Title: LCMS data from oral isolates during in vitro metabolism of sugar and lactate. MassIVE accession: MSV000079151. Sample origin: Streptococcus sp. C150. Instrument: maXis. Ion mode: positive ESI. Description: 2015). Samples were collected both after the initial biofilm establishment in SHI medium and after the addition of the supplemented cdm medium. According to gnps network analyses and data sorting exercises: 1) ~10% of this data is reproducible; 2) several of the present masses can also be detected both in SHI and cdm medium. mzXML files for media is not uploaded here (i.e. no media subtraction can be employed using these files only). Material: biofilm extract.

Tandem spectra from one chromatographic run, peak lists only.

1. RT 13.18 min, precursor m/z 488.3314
488.330 <10000>
158.965 <808>
265.959 <765>
431.358 <621>
90.976 <604>
484.321 <604>
449.355 <587>
254.140 <553>
401.028 <519>
352.889 <510>

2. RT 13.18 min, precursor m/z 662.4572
662.457 <10000>
660.585 <1886>
646.609 <1709>
660.486 <1415>
265.969 <1335>
289.140 <1335>
576.349 <1335>
380.364 <1316>
106.064 <1296>
659.470 <1277>

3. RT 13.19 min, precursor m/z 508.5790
508.579 <10000>
506.468 <2379>
256.296 <1508>
393.859 <1273>
465.323 <1240>
325.155 <1089>
237.999 <1072>
217.940 <1055>
282.284 <1005>
284.324 <988>

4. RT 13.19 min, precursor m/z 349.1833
349.183 <10000>
280.902 <2003>
173.131 <1026>
184.888 <831>
301.209 <765>
322.933 <749>
159.118 <733>
235.161 <733>
347.329 <440>

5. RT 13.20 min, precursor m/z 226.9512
184.198 <10000>
158.970 <8150>
212.095 <7997>
112.085 <7688>
131.083 <6922>

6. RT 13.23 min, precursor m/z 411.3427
411.345 <10000>
270.978 <1365>
228.263 <1259>
395.326 <1259>
184.070 <1215>
143.062 <1194>
216.922 <1172>
274.023 <1151>
409.260 <1130>
257.926 <1109>

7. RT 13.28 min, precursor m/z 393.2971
393.296 <10000>
149.023 <5913>
167.037 <1030>
150.029 <496>
149.055 <484>
168.035 <445>
121.039 <377>
151.035 <349>
264.271 <327>
338.338 <327>

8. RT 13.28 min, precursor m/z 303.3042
257.914 <10000>
275.703 <9385>
197.104 <8306>
163.000 <7539>
301.179 <6616>
242.996 <5693>
286.136 <4153>
286.160 <3999>
301.213 <3845>

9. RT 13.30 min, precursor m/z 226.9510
158.966 <10000>
225.135 <9148>
182.154 <8571>
142.165 <7857>
114.125 <7573>
186.942 <7285>
136.123 <7143>
143.951 <7143>
184.172 <7143>
111.116 <6429>

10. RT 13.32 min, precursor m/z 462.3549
462.355 <10000>
200.956 <802>
135.003 <748>
166.081 <673>
358.307 <523>
442.815 <490>
460.325 <476>
184.093 <462>
306.897 <455>
394.882 <455>

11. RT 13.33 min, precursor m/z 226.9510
197.107 <10000>
184.204 <9142>
142.165 <8533>
111.116 <8410>
186.986 <7557>
96.935 <7316>
158.964 <7193>
161.968 <7071>
143.958 <6825>
225.141 <5363>

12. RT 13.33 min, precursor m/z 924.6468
475.386 <10000>
476.390 <2593>
472.249 <1924>
471.246 <1160>
473.240 <1006>
477.395 <937>
477.332 <333>
146.977 <307>
474.248 <277>
310.323 <233>

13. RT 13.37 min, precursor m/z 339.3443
321.315 <10000>
303.304 <7872>
339.346 <4744>
226.220 <3047>
135.004 <2536>
240.235 <2372>
142.122 <1915>
125.132 <1887>
195.179 <1833>
211.200 <1833>

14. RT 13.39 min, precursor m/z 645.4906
645.490 <10000>
150.129 <1719>
642.600 <586>
334.313 <473>
342.222 <473>
200.956 <440>
404.919 <413>
376.132 <406>
607.315 <400>
135.002 <380>

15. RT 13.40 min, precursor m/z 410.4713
410.469 <10000>
264.268 <1772>
121.102 <1193>
246.136 <1176>
275.095 <1157>
156.132 <995>
184.076 <995>
217.925 <995>
301.137 <941>
135.009 <922>

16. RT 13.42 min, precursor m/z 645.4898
645.489 <10000>
150.127 <2788>
135.002 <1743>
643.437 <1578>
359.228 <1321>
392.217 <1321>
643.488 <1302>
343.231 <1211>
333.112 <1138>
205.039 <1119>

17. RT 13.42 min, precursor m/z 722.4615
722.461 <10000>
685.439 <2573>
150.127 <2455>
507.325 <2009>
533.353 <1846>
134.999 <1666>
508.334 <1459>
226.955 <1295>
200.950 <1250>
177.052 <1116>

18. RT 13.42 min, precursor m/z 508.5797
508.580 <10000>
506.468 <1864>
505.441 <1183>
369.204 <1053>
505.526 <1053>
256.301 <1021>
506.373 <940>
285.339 <924>
506.564 <891>
168.062 <875>

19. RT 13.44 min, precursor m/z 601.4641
601.464 <10000>
599.468 <1116>
599.816 <679>
135.005 <671>
598.531 <632>
158.970 <585>
150.127 <546>
535.478 <515>
191.107 <507>
598.422 <499>

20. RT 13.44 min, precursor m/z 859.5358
859.537 <10000>
603.294 <2781>
604.303 <1727>
631.328 <1619>
226.950 <1527>
243.944 <1455>
697.493 <1418>
204.985 <1309>
477.317 <1309>
365.118 <1273>

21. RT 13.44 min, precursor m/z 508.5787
508.581 <10000>
505.442 <1942>
506.468 <1942>
150.130 <1866>
371.158 <1578>
505.386 <1487>
135.004 <1411>
226.954 <1077>
265.959 <971>
466.359 <971>

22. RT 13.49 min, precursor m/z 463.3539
463.353 <10000>
461.339 <3215>
460.378 <1313>
135.002 <1256>
243.939 <1163>
200.950 <979>
302.115 <760>
193.046 <737>
311.204 <737>
305.205 <726>

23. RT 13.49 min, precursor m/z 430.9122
226.951 <10000>
429.374 <2771>
158.964 <2186>
227.953 <1239>
148.075 <1119>
235.238 <999>
184.072 <981>
384.348 <947>
428.357 <947>
166.963 <912>

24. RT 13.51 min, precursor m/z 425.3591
425.361 <10000>
423.332 <754>
150.136 <702>
185.118 <659>
245.225 <572>
365.307 <555>
271.244 <546>
205.076 <537>
226.949 <511>
200.136 <503>

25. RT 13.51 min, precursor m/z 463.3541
463.354 <10000>
461.337 <4900>
420.183 <1027>
226.947 <886>
177.137 <871>
420.348 <871>
460.314 <824>
239.177 <809>
301.037 <809>
459.478 <809>

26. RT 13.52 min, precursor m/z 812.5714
150.127 <10000>
184.074 <3450>
151.131 <1840>
135.103 <756>
226.952 <735>
796.667 <673>
264.267 <667>
200.950 <562>
177.087 <520>
185.080 <514>

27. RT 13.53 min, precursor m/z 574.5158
574.514 <10000>
535.326 <4922>
572.485 <2170>
441.307 <1957>
536.332 <1744>
572.449 <1686>
226.951 <1550>
518.860 <1531>
107.964 <1279>
150.127 <1260>

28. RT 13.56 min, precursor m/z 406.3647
406.365 <10000>
270.978 <1282>
135.001 <1181>
184.072 <1030>
227.176 <804>
345.313 <754>
273.987 <691>
187.160 <678>
200.957 <678>
173.136 <653>

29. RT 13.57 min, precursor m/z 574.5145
574.517 <10000>
441.296 <2681>
572.519 <2222>
531.440 <2125>
173.084 <1691>
150.125 <1643>
175.151 <1498>
440.966 <1449>
533.483 <1449>
572.448 <1449>

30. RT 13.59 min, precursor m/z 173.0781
173.078 <10000>
117.055 <1196>
159.107 <1196>
159.090 <997>
160.096 <997>
134.099 <980>
137.999 <980>
144.080 <964>
135.106 <880>
145.078 <880>

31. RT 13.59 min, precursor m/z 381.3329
381.332 <10000>
313.336 <876>
379.160 <876>
135.117 <862>
159.966 <847>
212.989 <833>
150.129 <819>
264.925 <805>
243.940 <777>
351.190 <777>

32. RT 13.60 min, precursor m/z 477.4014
477.402 <10000>
282.276 <703>
135.002 <695>
270.983 <695>
475.325 <570>
196.127 <515>
439.296 <410>
474.495 <403>
228.959 <389>
435.271 <382>

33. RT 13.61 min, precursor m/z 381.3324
381.332 <10000>
379.183 <1246>
141.152 <1124>
161.017 <1090>
379.220 <1072>
245.908 <1055>
140.144 <934>
201.122 <900>
226.954 <900>
216.922 <883>

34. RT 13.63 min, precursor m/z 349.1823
349.182 <10000>
333.159 <1765>
328.075 <1631>
148.931 <1283>
307.951 <1283>
347.217 <1256>
347.251 <1203>
150.029 <1177>
266.255 <1177>
147.995 <1150>

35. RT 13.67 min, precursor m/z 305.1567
305.157 <10000>
277.136 <573>
135.000 <564>
236.926 <536>
290.119 <517>
245.877 <489>
187.231 <404>
135.120 <385>
247.008 <357>

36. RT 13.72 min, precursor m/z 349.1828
349.182 <10000>
347.340 <1245>
261.011 <1208>
164.148 <1154>
347.233 <1135>
309.140 <1080>
150.129 <989>
309.207 <934>
262.869 <824>
158.963 <787>

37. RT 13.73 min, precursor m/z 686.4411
150.127 <10000>
216.925 <2805>
683.448 <1991>
617.527 <1967>
173.084 <1511>
551.780 <1511>
265.957 <1462>
394.879 <1439>
151.125 <1415>
217.039 <1415>

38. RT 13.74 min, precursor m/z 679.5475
679.549 <10000>
677.444 <867>
184.072 <511>
677.523 <447>
441.300 <415>
390.328 <410>
677.563 <410>
292.293 <399>
135.094 <378>
151.130 <362>

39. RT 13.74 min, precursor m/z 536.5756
536.574 <10000>
282.277 <4529>
300.289 <1978>
272.254 <880>
284.294 <837>
533.460 <643>
285.300 <558>
283.280 <485>
285.188 <461>
285.265 <406>

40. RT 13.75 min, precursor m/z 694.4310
424.139 <10000>
425.144 <3064>
694.430 <2930>
150.126 <2678>
560.502 <2023>
692.612 <1849>
270.977 <1735>
691.500 <1483>
692.811 <1426>
315.004 <1292>

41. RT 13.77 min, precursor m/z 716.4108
716.408 <10000>
226.951 <2278>
150.129 <2097>
447.897 <1956>
376.320 <1875>
446.916 <1733>
714.639 <1613>
184.074 <1472>
432.924 <1331>
135.106 <1290>

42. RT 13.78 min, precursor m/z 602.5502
602.551 <10000>
150.128 <2852>
565.434 <2695>
600.549 <2603>
600.471 <2383>
97.102 <2131>
559.572 <2131>
582.512 <2101>
564.426 <2037>
533.390 <1912>

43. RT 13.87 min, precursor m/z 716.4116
264.267 <10000>
716.414 <9014>
698.556 <5718>
536.503 <4360>
699.556 <3130>
252.265 <3118>
265.271 <3118>
537.510 <2661>
135.003 <1458>
282.280 <1344>

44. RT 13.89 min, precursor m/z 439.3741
439.375 <10000>
135.004 <1220>
437.346 <1015>
161.138 <958>
436.398 <912>
437.186 <753>
218.908 <684>
265.943 <593>
185.896 <582>
255.128 <582>

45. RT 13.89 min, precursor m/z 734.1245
467.108 <10000>
468.119 <4104>
430.928 <2537>
731.566 <2114>
468.028 <2090>
150.126 <2040>
499.279 <2015>
244.998 <1791>
732.531 <1791>
217.103 <1741>

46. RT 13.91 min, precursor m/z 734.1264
467.110 <10000>
734.123 <5391>
469.100 <4185>
116.051 <4077>
150.128 <3936>
226.948 <3760>
732.547 <2944>
248.066 <2588>
362.941 <2446>
121.083 <2340>

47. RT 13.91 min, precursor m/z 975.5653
499.279 <10000>
500.276 <5537>
226.952 <1593>
501.279 <1577>
415.322 <1451>
362.930 <1215>
412.852 <1151>
502.274 <1136>
739.561 <1088>
352.010 <1010>

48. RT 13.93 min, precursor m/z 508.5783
508.579 <10000>
505.436 <1885>
465.362 <1536>
256.265 <1395>
283.260 <997>
506.439 <817>
466.312 <787>
135.002 <708>
187.149 <708>
265.973 <698>

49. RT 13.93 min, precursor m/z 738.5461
738.541 <10000>
150.130 <3308>
588.534 <2291>
173.078 <2266>
467.107 <2057>
735.531 <1875>
129.987 <1771>
217.101 <1615>
601.924 <1615>
336.930 <1588>

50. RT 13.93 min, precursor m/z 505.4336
505.434 <10000>
463.354 <5371>
462.335 <3396>
503.411 <2878>
256.266 <2251>
270.971 <2140>
461.337 <2140>
502.495 <2010>
464.365 <1919>
467.314 <1882>

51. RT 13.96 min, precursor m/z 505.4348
461.327 <10000>
462.342 <10000>
463.351 <9894>
505.441 <9024>
465.358 <5642>
464.358 <5385>
502.497 <4872>
503.506 <4565>
256.260 <4358>
503.421 <3998>

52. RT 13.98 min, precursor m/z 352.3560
352.354 <10000>
158.961 <1210>
156.145 <1111>
217.118 <886>
336.141 <773>
150.126 <731>
95.089 <717>
308.147 <689>
139.996 <661>
337.178 <633>

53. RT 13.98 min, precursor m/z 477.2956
310.310 <10000>
311.314 <4792>
270.976 <4656>
135.003 <2249>
475.430 <1893>
475.402 <1815>
475.343 <1538>
433.345 <1479>
475.417 <1440>
474.417 <1400>

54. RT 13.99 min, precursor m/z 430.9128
226.952 <10000>
429.315 <4014>
158.960 <2578>
428.300 <2018>
136.023 <1884>
169.992 <1458>
280.019 <1458>
362.917 <1436>
424.666 <1436>
428.357 <1345>

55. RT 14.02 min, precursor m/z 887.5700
887.574 <10000>
631.322 <2073>
725.518 <1940>
659.363 <1503>
632.319 <1261>
497.306 <1224>
226.953 <1212>
262.140 <873>
475.949 <812>
596.915 <788>

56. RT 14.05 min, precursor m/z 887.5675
887.571 <10000>
631.333 <2275>
226.956 <1919>
294.943 <1254>
659.361 <1207>
725.508 <1161>
365.106 <1099>
318.188 <913>
630.501 <851>
243.940 <836>

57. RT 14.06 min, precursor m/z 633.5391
150.125 <10000>
631.530 <5234>
362.924 <3506>
158.962 <2913>
633.538 <2815>
593.462 <2272>
136.110 <2050>
630.577 <1951>
631.462 <1654>
189.142 <1581>

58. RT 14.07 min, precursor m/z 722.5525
588.531 <10000>
150.126 <4390>
589.535 <3289>
722.559 <3289>
226.952 <1909>
719.485 <1693>
136.119 <1339>
371.166 <1279>
110.034 <1260>
465.968 <1260>

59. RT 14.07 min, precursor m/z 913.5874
913.584 <10000>
270.981 <1904>
657.346 <1731>
751.531 <1731>
588.528 <1443>
659.356 <1212>
639.368 <1192>
758.906 <1173>
910.665 <1135>
480.353 <1115>

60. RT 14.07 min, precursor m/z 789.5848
789.587 <10000>
158.963 <3054>
722.560 <2551>
150.121 <2029>
226.949 <2008>
185.075 <1862>
785.543 <1694>
723.555 <1548>
137.112 <1422>
252.266 <1276>

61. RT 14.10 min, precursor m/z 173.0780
173.078 <10000>
157.084 <1011>
135.109 <947>
159.091 <867>
150.981 <803>

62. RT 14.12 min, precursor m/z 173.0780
173.078 <10000>
159.091 <1385>
146.091 <1252>
118.071 <1138>
106.066 <1006>
135.108 <987>
145.078 <892>
148.972 <835>
158.098 <778>

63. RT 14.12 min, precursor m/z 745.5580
745.561 <10000>
709.385 <1908>
590.537 <1869>
741.551 <1696>
516.284 <1426>
123.093 <1406>
430.299 <1387>
474.950 <1387>
159.965 <1349>
635.548 <1310>

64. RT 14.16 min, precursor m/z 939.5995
939.600 <10000>
659.360 <2279>
226.949 <2092>
660.378 <1582>
265.952 <1497>
200.956 <1105>
430.915 <1088>
589.524 <1088>
588.535 <1071>
513.421 <1038>

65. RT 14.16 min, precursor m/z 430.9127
226.951 <10000>
429.336 <1881>
158.965 <1683>
167.991 <1584>
132.991 <1544>
96.097 <1208>
163.148 <1188>
125.135 <1149>
294.936 <1109>
121.050 <1050>

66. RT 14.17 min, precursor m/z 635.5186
150.128 <10000>
635.524 <4331>
633.428 <2417>
151.129 <2296>
633.541 <2191>
633.468 <2052>
633.418 <1982>
633.481 <1948>
136.112 <1860>
417.243 <1809>

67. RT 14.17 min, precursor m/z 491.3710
491.371 <10000>
489.421 <6968>
451.353 <6416>
226.949 <6138>
396.970 <4414>
406.339 <4275>
270.310 <4207>
449.389 <4207>
155.177 <3862>
489.332 <3862>

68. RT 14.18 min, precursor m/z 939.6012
939.603 <10000>
659.352 <1154>
226.951 <1133>
683.356 <983>
684.368 <803>
255.930 <752>
777.543 <712>
129.983 <672>
355.225 <652>
217.098 <632>

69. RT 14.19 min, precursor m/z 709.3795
150.127 <10000>
151.133 <3044>
706.656 <2084>
469.394 <1874>
287.164 <1851>
197.980 <1569>
704.098 <1545>
216.920 <1522>
135.002 <1428>
141.131 <1428>

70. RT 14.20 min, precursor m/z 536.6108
536.612 <10000>
534.502 <4543>
534.425 <2061>
533.424 <1780>
143.088 <1639>
129.983 <1616>
189.142 <1593>
534.613 <1545>
498.270 <1499>
150.130 <1451>

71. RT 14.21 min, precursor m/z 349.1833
349.184 <10000>
347.335 <1053>
164.142 <690>
308.199 <654>
281.116 <569>
236.923 <533>
293.117 <521>
265.969 <508>
347.121 <508>
226.952 <460>

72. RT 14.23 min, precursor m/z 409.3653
409.366 <10000>
135.002 <2566>
270.973 <1317>
390.321 <1150>
268.214 <1117>
188.150 <1067>
196.211 <983>
367.135 <933>
407.358 <917>
238.254 <900>

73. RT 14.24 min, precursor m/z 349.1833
349.184 <10000>
306.263 <1084>
211.039 <922>
281.934 <874>
307.267 <809>
309.203 <760>
197.974 <712>
212.028 <696>
274.126 <663>
134.997 <647>

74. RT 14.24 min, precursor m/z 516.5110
150.127 <10000>
516.509 <1705>
151.130 <930>
514.470 <787>
312.955 <674>
382.298 <664>
135.003 <654>
341.023 <643>
255.923 <623>
107.964 <613>

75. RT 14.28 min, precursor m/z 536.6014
265.961 <10000>
519.411 <9939>
518.409 <9062>
534.491 <7790>
150.128 <7115>
533.470 <6917>
243.940 <5572>
197.991 <5034>
504.393 <5034>
414.029 <4299>

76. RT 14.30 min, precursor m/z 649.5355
649.534 <10000>
150.126 <5464>
135.002 <4495>
226.951 <1984>
309.276 <1802>
359.220 <1741>
360.223 <1721>
376.418 <1700>
647.444 <1538>
136.114 <1519>

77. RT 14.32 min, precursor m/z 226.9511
158.965 <10000>
114.093 <8353>
167.078 <7999>
128.144 <7409>
185.107 <6824>
98.962 <6706>
107.054 <6234>
184.204 <5998>
162.056 <5880>
142.123 <5295>

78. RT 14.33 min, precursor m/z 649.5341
150.127 <10000>
649.541 <7485>
647.465 <3079>
646.451 <2378>
647.514 <2150>
362.240 <1783>
647.434 <1753>
217.107 <1586>
359.222 <1417>
321.241 <1387>

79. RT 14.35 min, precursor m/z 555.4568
555.459 <10000>
552.553 <2622>
508.542 <2549>
553.342 <2427>
130.067 <2108>
185.140 <1838>
553.444 <1838>
553.542 <1838>
160.086 <1715>
129.990 <1691>

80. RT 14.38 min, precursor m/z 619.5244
136.111 <10000>
477.987 <7329>
619.520 <7163>
455.990 <6992>
351.960 <6694>
331.953 <6440>
475.993 <6313>
617.450 <6187>
540.006 <5933>
617.583 <5635>

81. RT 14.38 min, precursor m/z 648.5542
150.128 <10000>
151.131 <3557>
648.559 <2649>
607.471 <2391>
359.226 <1740>
632.635 <1542>
169.000 <1522>
607.297 <1482>
165.147 <1423>
645.460 <1423>

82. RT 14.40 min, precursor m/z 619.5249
540.002 <10000>
619.523 <9697>
150.128 <8916>
136.110 <7881>
617.477 <7490>
475.995 <6362>
616.588 <5757>
617.580 <4805>
455.991 <4719>
206.970 <4590>

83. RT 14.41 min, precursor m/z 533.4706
533.471 <10000>
531.463 <5581>
226.951 <3801>
122.094 <2686>
150.131 <2561>
354.374 <2480>
531.348 <2439>
365.132 <2398>
137.117 <2355>
159.116 <2355>

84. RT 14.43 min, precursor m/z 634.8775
150.128 <10000>
430.907 <4868>
226.952 <4746>
158.962 <2661>
632.613 <2487>
362.931 <2119>
594.473 <1366>
299.213 <1313>
631.524 <1313>
311.303 <1173>

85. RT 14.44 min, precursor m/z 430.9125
226.950 <10000>
158.963 <3218>
150.122 <1522>
227.950 <1072>
135.013 <1000>
429.020 <928>
428.353 <913>
320.011 <898>
359.371 <826>
110.032 <797>

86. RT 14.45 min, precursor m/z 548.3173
359.201 <10000>
361.200 <4194>
546.474 <3328>
156.137 <2571>
506.324 <2328>
360.205 <1895>
548.324 <1881>
545.476 <1854>
301.176 <1786>
226.949 <1705>

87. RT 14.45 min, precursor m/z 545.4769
359.201 <10000>
150.128 <2668>
156.138 <2668>
505.340 <2637>
506.330 <2559>
545.482 <1978>
504.331 <1774>
270.051 <1632>
327.171 <1240>
270.975 <1193>

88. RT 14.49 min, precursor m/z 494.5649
494.565 <10000>
226.952 <659>
270.316 <380>
362.926 <365>
214.184 <335>
150.132 <330>
268.301 <330>
456.320 <330>
243.287 <324>
326.286 <320>

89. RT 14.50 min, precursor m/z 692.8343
150.128 <10000>
226.954 <1803>
136.113 <1459>
420.881 <1365>
218.917 <1234>
216.923 <1127>
151.133 <1008>
158.965 <842>
423.934 <795>
164.145 <771>

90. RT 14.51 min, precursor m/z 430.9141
226.951 <10000>
158.964 <4338>
133.082 <1268>
429.222 <1121>
148.112 <1085>
150.126 <919>
227.952 <919>
297.992 <901>
294.935 <864>
305.223 <827>

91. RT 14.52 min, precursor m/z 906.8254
226.951 <10000>
158.965 <4805>
774.534 <3926>
634.888 <3293>
771.853 <2903>
430.912 <2781>
150.124 <2585>
457.850 <1732>
422.888 <1708>
838.823 <1610>

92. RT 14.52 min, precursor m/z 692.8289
150.129 <10000>
151.130 <3052>
226.950 <2632>
136.111 <2263>
158.963 <2123>
134.998 <2018>
122.095 <1421>
430.914 <1404>
216.931 <1385>
320.859 <1246>
